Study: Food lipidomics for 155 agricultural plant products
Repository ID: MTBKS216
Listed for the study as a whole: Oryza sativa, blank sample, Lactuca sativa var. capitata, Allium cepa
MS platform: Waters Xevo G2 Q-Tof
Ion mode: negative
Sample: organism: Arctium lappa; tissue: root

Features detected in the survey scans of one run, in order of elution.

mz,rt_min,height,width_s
109.0471,11.89,3.9e2,1
769.4417,11.89,1.6e2,4
756.4415,11.90,1.6e2,1
160.8411,11.90,1.4e2,1
182.8377,11.90,2.4e2,2
793.4389,11.90,2.0e2,2
187.9421,11.90,1.5e2,2
106.0387,11.91,1.7e2,1
124.0542,11.91,1.7e2,4
432.6239,11.91,1.5e2,2
134.0353,11.91,3.9e2,2
694.4589,11.91,3.4e2,3
110.0458,11.91,1.9e2,1
123.0562,11.91,2.0e2,2
100.9344,11.92,2.3e2,1
757.4480,11.92,1.8e2,1
127.0488,11.92,2.1e2,1
221.8392,11.93,1.6e2,2
142.8810,11.93,2.3e2,5
187.9386,11.93,1.9e2,2
199.8062,11.93,2.1e2,2
139.0053,11.93,1.4e2,2
791.4183,11.94,2.5e2,5
142.8877,11.95,2.0e2,2
197.8061,11.95,2.0e2,1
201.9597,11.95,1.5e2,2
261.8892,11.96,1.4e2,3
324.7092,11.97,3.5e2,1
127.0508,11.97,2.7e2,1
219.8434,11.97,1.9e2,3
107.0224,11.98,1.4e2,5
284.7548,11.98,1.4e2,1
106.0396,11.99,2.1e2,1
120.0572,11.99,1.5e2,2
100.9329,12.00,2.6e2,5
691.4262,12.00,2.4e2,2
698.4787,12.00,1.6e2,1
320.7106,12.00,1.9e2,2
758.4625,12.00,1.4e2,1
753.4217,12.00,4.4e2,1
146.9635,12.00,1.9e2,4
734.4603,12.00,1.7e2,2
120.0520,12.00,1.6e2,3
697.4812,12.01,5.5e2,5
673.4653,12.01,3.0e2,1
197.8047,12.01,3.0e2,4
137.0341,12.01,2.4e2,1
324.7199,12.01,1.4e2,3
699.4875,12.04,3.2e2,3
670.4690,12.04,1.8e2,2
729.4277,12.04,3.2e2,3
144.8810,12.04,3.5e2,5
322.7234,12.05,2.4e2,2
791.4124,12.05,3.2e2,2
124.0490,12.05,2.4e2,1
141.0685,12.05,2.2e2,2
691.4262,12.05,2.0e2,2
123.0565,12.06,2.6e2,4
127.0505,12.06,1.5e2,6
134.0359,12.06,1.4e2,2
158.9778,12.07,1.4e2,2
322.7159,12.07,3.3e2,3
106.0364,12.07,2.4e2,2
141.9375,12.08,2.3e2,1
124.0531,12.09,2.7e2,4
320.7160,12.09,4.2e2,4
195.8108,12.09,3.0e2,1
146.9659,12.10,2.3e2,2
187.9417,12.10,1.8e2,3
219.8498,12.10,1.6e2,2
134.0350,12.10,2.8e2,3
119.9473,12.10,1.8e2,2
756.4356,12.11,2.6e2,2
106.0441,12.11,3.0e2,1
181.9377,12.11,1.5e2,2
673.4780,12.12,2.6e2,3
699.4778,12.12,1.4e2,2
182.8378,12.13,1.7e2,1
694.4522,12.14,3.6e2,3
791.4168,12.15,1.6e2,2
106.0424,12.16,3.0e2,4
158.9742,12.16,1.9e2,2
324.7142,12.16,1.7e2,2
698.4888,12.16,1.5e2,2
697.4721,12.17,5.4e2,2
731.4390,12.17,1.4e2,1
158.9790,12.18,2.5e2,2
670.4530,12.18,2.4e2,3
780.4474,12.18,3.6e2,2
734.4576,12.18,2.2e2,2
100.9336,12.18,1.8e2,4
694.4574,12.19,4.2e2,3
137.0105,12.19,2.1e2,3
288.7515,12.19,1.5e2,1
320.7220,12.19,1.6e2,1
136.0500,12.19,1.5e2,4
127.0529,12.20,2.3e2,2
187.9393,12.20,3.4e2,4
758.4630,12.20,2.2e2,2
240.8734,12.21,1.5e2,2
485.2883,12.21,2.4e2,1
134.0359,12.21,2.4e2,2
158.9757,12.21,1.6e2,1
691.4402,12.22,1.9e2,4
160.8430,12.22,1.8e2,1
756.4467,12.22,1.7e2,4
691.4265,12.23,2.1e2,3
181.9348,12.23,1.5e2,1
320.7142,12.23,3.9e2,5
697.4875,12.24,3.2e2,4
320.7187,12.24,3.2e2,3
753.4132,12.24,2.4e2,1
146.9650,12.25,2.5e2,3
137.0092,12.26,1.5e2,3
698.4837,12.26,2.8e2,3
146.8792,12.27,3.4e2,1
120.0518,12.27,1.6e2,3
158.9722,12.27,2.0e2,1
731.4318,12.27,1.8e2,1
322.7089,12.28,2.3e2,2
763.4588,12.28,1.5e2,1
100.9328,12.28,2.0e2,2
139.0061,12.28,1.6e2,1
735.4564,12.30,1.9e2,3
670.4648,12.30,1.5e2,1
672.4736,12.31,5.1e2,3
142.8813,12.31,3.5e2,2
691.4409,12.31,5.0e2,2
670.4548,12.32,1.9e2,2
134.0356,12.33,5.0e2,2
158.9759,12.33,3.3e2,1
757.4481,12.33,1.5e2,1
124.0519,12.33,2.2e2,4
694.4618,12.33,1.9e2,2
142.8842,12.33,2.8e2,2
146.9680,12.34,2.7e2,3
110.0414,12.34,1.6e2,2
160.8935,12.34,1.5e2,2
127.0519,12.34,1.7e2,2
759.4604,12.35,1.9e2,2
697.4805,12.35,4.8e2,3
322.7133,12.35,3.3e2,7
673.4774,12.35,2.7e2,3
756.4435,12.36,2.5e2,3
791.4165,12.36,2.2e2,2
320.7176,12.38,3.7e2,3
755.4347,12.38,1.9e2,1
318.7212,12.39,1.5e2,1
691.4392,12.40,2.2e2,4
697.4841,12.40,3.2e2,1
757.4413,12.41,2.1e2,2
146.9673,12.41,1.9e2,3
100.9368,12.42,2.4e2,3
699.5002,12.42,1.7e2,5
197.8071,12.42,3.0e2,1
734.4623,12.42,1.8e2,1
696.4764,12.43,4.6e2,2
697.4713,12.43,3.9e2,4
110.0440,12.44,2.4e2,1
694.4518,12.44,2.7e2,2
158.9745,12.44,2.0e2,1
148.0503,12.44,1.7e2,6
197.8112,12.45,2.6e2,2
780.4454,12.46,2.8e2,2
144.8800,12.47,4.2e2,5
142.8803,12.47,2.8e2,2
769.4375,12.47,2.0e2,2
320.7109,12.49,3.1e2,3
106.0399,12.49,2.4e2,1
673.4707,12.49,2.2e2,2
669.4490,12.49,5.4e2,2
144.8767,12.49,2.8e2,2
729.4234,12.49,2.0e2,1
197.8077,12.50,1.7e2,1
814.3977,12.50,1.4e2,2
142.8810,12.51,4.9e2,1
182.8339,12.51,1.5e2,1
100.9317,12.52,3.8e2,3
694.4531,12.52,3.1e2,2
669.4430,12.52,4.2e2,1
698.4748,12.52,1.8e2,2
769.4429,12.53,3.2e2,1
324.7124,12.53,1.6e2,2
197.8109,12.53,3.4e2,3
146.9641,12.53,2.7e2,3
670.4583,12.54,2.6e2,2
758.4580,12.54,2.2e2,4
123.0551,12.54,2.5e2,3
691.4456,12.54,1.9e2,1
167.8787,12.54,1.6e2,2
120.0568,12.54,1.5e2,2
127.0493,12.55,2.2e2,1
320.7192,12.56,4.0e2,2
673.4871,12.56,3.1e2,1
757.4503,12.56,2.0e2,2
107.0264,12.56,1.6e2,2
778.4183,12.56,1.6e2,2
692.4423,12.56,1.4e2,2
127.0517,12.56,1.6e2,3
691.4382,12.57,3.0e2,2
